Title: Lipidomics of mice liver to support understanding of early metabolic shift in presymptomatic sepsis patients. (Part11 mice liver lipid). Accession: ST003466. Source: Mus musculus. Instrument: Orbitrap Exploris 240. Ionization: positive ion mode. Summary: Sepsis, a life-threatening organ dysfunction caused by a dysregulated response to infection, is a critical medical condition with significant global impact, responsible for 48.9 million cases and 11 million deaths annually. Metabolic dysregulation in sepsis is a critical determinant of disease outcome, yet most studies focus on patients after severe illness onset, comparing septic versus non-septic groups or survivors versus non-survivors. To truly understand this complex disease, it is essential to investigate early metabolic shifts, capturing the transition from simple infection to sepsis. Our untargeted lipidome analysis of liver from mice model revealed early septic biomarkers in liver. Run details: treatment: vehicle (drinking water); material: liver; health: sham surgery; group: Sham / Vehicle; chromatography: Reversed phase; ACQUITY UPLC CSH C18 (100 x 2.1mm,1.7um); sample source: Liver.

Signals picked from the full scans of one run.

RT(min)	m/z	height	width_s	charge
8.04	985.330	6.6e5	9	1
8.04	938.286	5.3e5	8	1
8.04	231.071	2.5e5	10	-
8.04	558.422	2.2e5	20	-
8.04	835.224	2.2e5	10	-
8.04	231.321	2.1e5	9	-
8.04	231.314	1.8e5	7	-
8.04	231.564	1.5e5	7	-
8.05	851.252	1.6e6	9	-
8.05	743.175	7.9e5	7	1
8.05	299.062	5.3e5	9	-
8.05	452.395	2.2e5	12	-
8.05	616.463	2.0e5	32	-
8.05	892.293	1.8e5	7	-
8.06	878.282	6.1e5	9	1
8.06	818.565	5.7e5	8	-
8.06	911.564	4.8e5	10	-
8.06	890.584	3.5e5	7	-
8.06	630.554	3.0e5	8	-
8.06	445.120	2.7e5	10	-
8.06	225.043	2.4e5	7	-
8.06	806.494	2.3e5	10	-
8.06	932.215	2.0e5	7	1
8.06	223.064	1.9e5	8	-
8.07	810.502	7.6e5	11	1
8.07	850.489	7.1e5	10	1
8.07	872.471	7.1e5	9	1
8.07	653.125	3.5e5	11	1
8.07	833.225	3.4e5	6	1
8.07	760.461	2.4e5	12	-
8.07	227.449	2.1e5	19	-
8.07	928.531	2.0e5	3	-
8.07	840.463	1.9e5	6	-
8.08	371.240	7.1e5	32	-
8.08	839.627	6.3e5	10	1
8.08	354.285	1.8e5	10	-
8.08	453.344	1.6e5	5	-
8.09	804.488	1.1e6	11	1
8.09	629.551	5.7e5	8	-
8.09	995.602	4.5e5	9	1
